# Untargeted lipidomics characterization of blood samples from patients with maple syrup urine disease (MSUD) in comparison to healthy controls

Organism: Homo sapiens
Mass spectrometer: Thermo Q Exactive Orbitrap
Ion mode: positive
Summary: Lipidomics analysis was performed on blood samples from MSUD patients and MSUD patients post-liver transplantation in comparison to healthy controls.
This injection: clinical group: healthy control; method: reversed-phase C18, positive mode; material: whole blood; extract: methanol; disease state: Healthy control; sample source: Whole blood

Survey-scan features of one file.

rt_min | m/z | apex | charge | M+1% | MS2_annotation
1.87 | 510.3921 | 2.2e6 | - | - | LPC O-18:0, C26H56NO6P [M+H]+
1.87 | 550.3505 | 3.7e5 | - | - | C27H53NO8P+
1.90 | 678.4703 | 1.6e6 | 1 | 41 |
1.90 | 804.5012 | 1.3e6 | 1 | 45 |
1.90 | 874.5070 | 6.1e5 | 1 | 54 |
1.90 | 608.3922 | 4.4e5 | - | - |
1.92 | 860.5276 | 4.2e6 | 1 | 49 |
1.92 | 564.3661 | 1.1e6 | 1 | 29 |
1.92 | 830.5165 | 8.6e5 | 1 | 51 |
1.92 | 687.4596 | 6.7e5 | 1 | 47 |
1.94 | 466.3294 | 1.2e7 | 1 | 26 | C23H48NO6P [M+H]+
1.94 | 858.5119 | 9.2e5 | 1 | 46 |
1.94 | 717.5539 | 6.9e5 | 1 | 40 |
1.94 | 804.5382 | 5.4e5 | 1 | 50 |
1.94 | 722.4964 | 4.0e5 | 1 | 40 |
1.96 | 419.3520 | 8.9e5 | - | - | C27H47O3+
1.96 | 715.5383 | 8.6e5 | 1 | 44 |
1.98 | 832.5682 | 2.9e6 | 1 | 49 |
1.98 | 888.5590 | 9.0e5 | 1 | 46 |
1.98 | 828.5376 | 7.8e5 | 1 | 57 |
1.98 | 854.5535 | 4.6e5 | 1 | 53 |
2.00 | 358.3677 | 2.6e7 | 1 | 25 | C22H48NO2+
2.00 | 788.5064 | 2.4e6 | 1 | 44 |
2.00 | 592.3973 | 1.3e6 | 1 | 34 |
2.00 | 786.5277 | 8.7e5 | 1 | 48 |
2.00 | 776.5422 | 8.7e5 | 1 | 47 |
2.00 | 842.5164 | 6.0e5 | 1 | 47 |
2.00 | 886.5438 | 5.5e5 | 1 | 49 |
2.00 | 812.5066 | 4.2e5 | 1 | 45 |
2.02 | 820.5328 | 1.5e6 | 1 | 45 |
2.02 | 814.5216 | 1.3e6 | 1 | 52 |
2.02 | 594.4130 | 9.1e5 | 1 | 30 |
2.02 | 552.4018 | 4.3e5 | - | - | LPC 20:0, C28H58NO7P [M+H]+
2.02 | 890.5727 | 4.1e5 | 1 | 59 |
2.05 | 830.5532 | 3.6e6 | 1 | 48 |
2.05 | 363.2527 | 5.9e5 | 1 | 22 |
2.05 | 638.5197 | 4.0e5 | 1 | 41 |
2.05 | 682.5462 | 3.9e5 | 1 | 39 |
2.05 | 868.5351 | 3.7e5 | 1 | 48 |
2.07 | 874.5796 | 2.3e6 | 1 | 48 |
2.07 | 834.5831 | 1.4e6 | 1 | 49 |
2.07 | 608.4281 | 1.2e6 | - | - |
2.07 | 856.5690 | 8.4e5 | 1 | 58 |
2.07 | 620.4282 | 6.0e5 | 1 | 41 | PC 24:1, C32H62NO8P [M+H]+
2.07 | 786.4909 | 5.7e5 | 1 | 44 |
2.07 | 334.3102 | 4.5e5 | - | - |
2.07 | 852.5377 | 3.8e5 | 1 | 47 |
2.09 | 790.5583 | 7.6e7 | 1 | 47 |
2.09 | 812.5404 | 6.7e6 | 1 | 48 |
2.09 | 844.5323 | 4.3e6 | 1 | 46 |
2.09 | 848.6113 | 3.2e6 | 1 | 56 | C49H87NO8P+
2.09 | 828.5094 | 1.7e6 | 1 | 44 |
2.09 | 832.5313 | 1.6e6 | 1 | 42 |
2.09 | 842.5526 | 6.6e5 | 1 | 49 |
2.09 | 870.5486 | 4.7e5 | 1 | 49 |
2.09 | 594.4931 | 4.3e5 | 1 | 40 |
2.11 | 284.2946 | 8.4e5 | 1 | 20 |
2.11 | 770.4961 | 6.6e5 | 1 | 47 |
2.11 | 550.4674 | 3.9e5 | 1 | 39 |
2.13 | 748.5118 | 3.5e6 | 1 | 45 |
2.13 | 874.6256 | 6.1e5 | 1 | 56 |
2.13 | 846.5885 | 5.5e5 | 1 | 57 |
2.15 | 401.3411 | 4.3e7 | 1 | 29 |
2.15 | 816.5733 | 1.1e7 | 1 | 49 |
2.15 | 788.5429 | 9.4e6 | 1 | 48 |
2.15 | 774.5273 | 4.7e6 | 1 | 42 |
2.15 | 367.3358 | 4.0e6 | 1 | 28 |
2.15 | 858.5844 | 3.5e6 | 1 | 48 |
2.15 | 860.5990 | 1.9e6 | 1 | 47 |
2.15 | 804.5738 | 1.8e6 | 1 | 46 |
2.15 | 310.3101 | 1.7e6 | - | - |
2.15 | 838.5567 | 1.2e6 | 1 | 53 |
2.15 | 385.3463 | 8.8e5 | - | - |
2.15 | 839.6280 | 7.4e5 | 1 | 59 |
2.15 | 872.5636 | 6.5e5 | 1 | 45 |
2.15 | 841.6409 | 5.7e5 | 1 | 48 |
2.15 | 796.5115 | 5.4e5 | 1 | 47 |
2.15 | 745.5843 | 5.2e5 | 1 | 37 |
2.17 | 814.5579 | 5.2e6 | 1 | 47 |
2.17 | 622.4439 | 2.8e6 | 1 | 35 | C32H65NO8P+
2.17 | 743.5695 | 5.7e5 | 1 | 45 |
2.17 | 836.5411 | 3.8e5 | 1 | 43 |
2.17 | 1016.5098 | 3.7e5 | 1 | 59 |
2.19 | 816.5370 | 2.9e6 | 1 | 49 |
2.19 | 746.4959 | 4.3e5 | 1 | 47 |
2.19 | 536.3708 | 3.7e5 | 1 | 34 |
2.21 | 336.3259 | 3.1e6 | 1 | 23 |
2.21 | 772.5120 | 1.7e6 | 1 | 43 |
2.21 | 844.5687 | 9.3e5 | 1 | 50 |
2.24 | 810.5268 | 1.4e6 | 1 | 49 |
2.24 | 826.5214 | 1.2e6 | 1 | 47 |
2.24 | 399.3256 | 8.3e5 | 1 | 26 |
2.24 | 802.5213 | 4.4e5 | 1 | 40 |
2.24 | 689.4746 | 3.9e5 | - | - |
2.26 | 391.2839 | 2.5e7 | 1 | 27 |
2.26 | 843.6573 | 4.0e6 | 1 | 54 |
2.26 | 449.3372 | 2.2e6 | 1 | 29 |
2.26 | 403.3573 | 2.1e6 | - | - |
2.26 | 418.3676 | 2.0e6 | - | - | C27H48NO2+
2.26 | 429.2400 | 2.0e6 | 1 | 28 |
2.26 | 413.2659 | 1.8e6 | 1 | 25 |
2.26 | 149.0233 | 1.5e6 | 1 | 9 |
2.26 | 798.5266 | 1.4e6 | 1 | 46 | C41H78NNaO10P+
2.26 | 209.0808 | 1.4e6 | 1 | 11 |
2.26 | 478.3889 | 1.4e6 | 1 | 32 |
2.26 | 191.0701 | 1.2e6 | 1 | 13 | C11H11O3+
2.26 | 279.1589 | 9.6e5 | 1 | 17 |
2.26 | 383.3306 | 9.5e5 | 1 | 25 |
2.26 | 385.3465 | 9.3e5 | 1 | 31 |
2.26 | 167.0339 | 5.0e5 | - | - |
2.26 | 464.3731 | 4.2e5 | 1 | 30 |
2.26 | 492.4045 | 4.0e5 | 1 | 34 |
2.26 | 746.5317 | 3.6e5 | 1 | 51 |
2.28 | 818.5894 | 3.0e7 | 1 | 48 |
2.28 | 800.5419 | 2.6e6 | 1 | 46 |
2.28 | 840.5723 | 1.8e6 | 1 | 45 |
2.28 | 876.6424 | 1.2e6 | 1 | 48 |
2.28 | 802.5560 | 1.0e6 | 1 | 37 |
2.28 | 783.5734 | 4.1e5 | 1 | 37 |
2.28 | 636.4595 | 3.6e5 | - | - | PC 25:0, C33H66NO8P [M+H]+
2.30 | 774.5626 | 1.7e7 | 1 | 46 |
2.30 | 371.3154 | 1.4e7 | 1 | 24 | Di(2-ethylhexyl) adipate, C22H42O4 [M+H]+
2.30 | 388.3419 | 2.9e6 | 1 | 26 | C22H46NO4+
2.30 | 393.2981 | 1.1e6 | 1 | 25 |
2.30 | 409.2712 | 1.1e6 | 1 | 25 |
2.30 | 756.5542 | 1.0e6 | 1 | 39 | PC 34:3, C42H78NO8P [M+H]+
2.30 | 259.1903 | 6.2e5 | 1 | 18 |
2.30 | 806.5536 | 5.7e5 | 1 | 43 |
2.30 | 458.4201 | 5.0e5 | 1 | 31 |
2.30 | 856.5436 | 3.6e5 | 1 | 52 |
2.32 | 796.5470 | 2.2e6 | 1 | 49 |
2.32 | 804.5380 | 1.1e6 | 1 | 49 |
2.32 | 794.5299 | 9.7e5 | 1 | 42 |
2.32 | 776.5420 | 8.7e5 | 1 | 62 |
2.32 | 648.5150 | 7.2e5 | - | - |
2.32 | 782.5318 | 6.5e5 | 1 | 48 |
2.32 | 832.6117 | 5.9e5 | 1 | 52 |
2.32 | 826.5573 | 4.4e5 | 1 | 50 |
2.34 | 816.5735 | 8.0e6 | 1 | 50 |
2.34 | 798.5624 | 4.1e6 | 1 | 47 | C44H81NO9P+
2.34 | 842.5888 | 2.3e6 | 1 | 52 |
2.34 | 841.6412 | 1.5e6 | 1 | 49 |
2.34 | 844.6034 | 1.2e6 | 1 | 44 |
2.34 | 730.5007 | 1.1e6 | 1 | 41 |
2.34 | 828.5731 | 8.2e5 | 1 | 51 |
2.34 | 714.5060 | 7.6e5 | - | - | PE 34:3, C39H72NO8P [M+H]+
2.36 | 772.5479 | 2.6e7 | 1 | 45 |
2.36 | 673.5272 | 2.0e6 | 1 | 39 | C37H73N2O6P [M+H]+
2.36 | 740.5213 | 7.8e5 | 1 | 44 |
2.36 | 754.5009 | 4.1e5 | 1 | 47 |
2.36 | 312.3256 | 3.8e5 | - | - |
2.38 | 338.3410 | 1.2e8 | 1 | 24 |
2.38 | 360.3231 | 5.9e6 | - | - |
2.38 | 638.3360 | 4.3e6 | 1 | 36 |
2.38 | 679.3623 | 3.5e6 | 1 | 38 |
2.38 | 621.3093 | 3.0e6 | - | - | C33H51O7P2+
2.38 | 708.4140 | 2.6e6 | - | - |
2.38 | 321.3147 | 2.2e6 | - | - |
2.38 | 756.5164 | 1.7e6 | 1 | 47 |
2.38 | 650.4747 | 1.1e6 | - | - | PC 26:0, C34H68NO8P [M+H]+
2.38 | 136.6607 | 1.0e6 | - | - |
2.38 | 376.2970 | 9.7e5 | - | - |
2.38 | 355.3677 | 8.2e5 | - | - |
2.38 | 368.4247 | 7.6e5 | 1 | 29 |
2.38 | 396.3943 | 7.5e5 | - | - |
2.38 | 826.5206 | 7.0e5 | 1 | 40 |
2.38 | 405.2994 | 4.2e5 | 1 | 23 |
2.40 | 776.5771 | 8.9e6 | 1 | 46 |
2.40 | 153.1386 | 9.7e5 | - | - | C9H17N2+
2.42 | 661.5269 | 1.4e6 | - | - | SM 31:1;O2, C36H73N2O6P [M+H]+
2.42 | 441.2971 | 6.8e5 | 1 | 26 |
2.45 | 419.3151 | 5.6e6 | 1 | 29 | C26H43O4+
2.45 | 734.5318 | 2.1e6 | 1 | 41 |
2.45 | 719.5687 | 1.6e6 | 1 | 43 | C39H79N2O7P [M+H]+
2.45 | 477.3683 | 9.2e5 | 1 | 29 |
2.45 | 786.5618 | 7.1e5 | 1 | 43 |
2.45 | 691.5379 | 4.4e5 | - | - |
2.45 | 457.2710 | 3.9e5 | 1 | 32 |
2.45 | 738.5052 | 3.7e5 | - | - |
2.47 | 802.5934 | 6.7e6 | 1 | 44 | C44H85NO9P+
2.47 | 732.5165 | 3.0e6 | 1 | 41 |
2.47 | 784.5472 | 1.3e6 | 1 | 53 | C43H79NO9P+
2.47 | 717.5534 | 1.2e6 | - | - |
2.47 | 760.5466 | 1.1e6 | 1 | 40 |
2.47 | 139.1229 | 8.7e5 | - | - | C8H15N2+
2.47 | 687.5429 | 6.8e5 | 1 | 42 | SM 33:2;O2, C38H75N2O6P [M+H]+
2.47 | 784.5842 | 5.3e5 | 1 | 41 |
2.49 | 800.5786 | 1.1e7 | 1 | 50 |
2.49 | 758.5316 | 1.3e6 | 1 | 46 |
2.49 | 824.5778 | 1.1e6 | 1 | 47 | C44H84NNaO9P+
2.49 | 760.5833 | 5.0e5 | 1 | 50 | PC 34:1, C42H82NO8P [M+H]+
2.49 | 788.5777 | 5.0e5 | 1 | 44 |
2.49 | 822.5616 | 4.5e5 | 1 | 52 |
2.51 | 675.5426 | 6.4e7 | 1 | 41 | SM 32:1;O2, C37H75N2O6P [M+H]+
2.51 | 810.5267 | 1.8e6 | 1 | 45 | PS 38:5, C44H76NO10P [M+H]+
2.51 | 697.5242 | 1.4e6 | - | - | C37H75N2NaO6P+
2.51 | 826.5933 | 1.0e6 | 1 | 47 |
2.53 | 678.5060 | 6.5e5 | 1 | 43 | C36H72NO8P [M+H]+
2.53 | 858.6307 | 6.3e5 | 1 | 48 |
2.53 | 433.3308 | 3.9e5 | 1 | 33 |
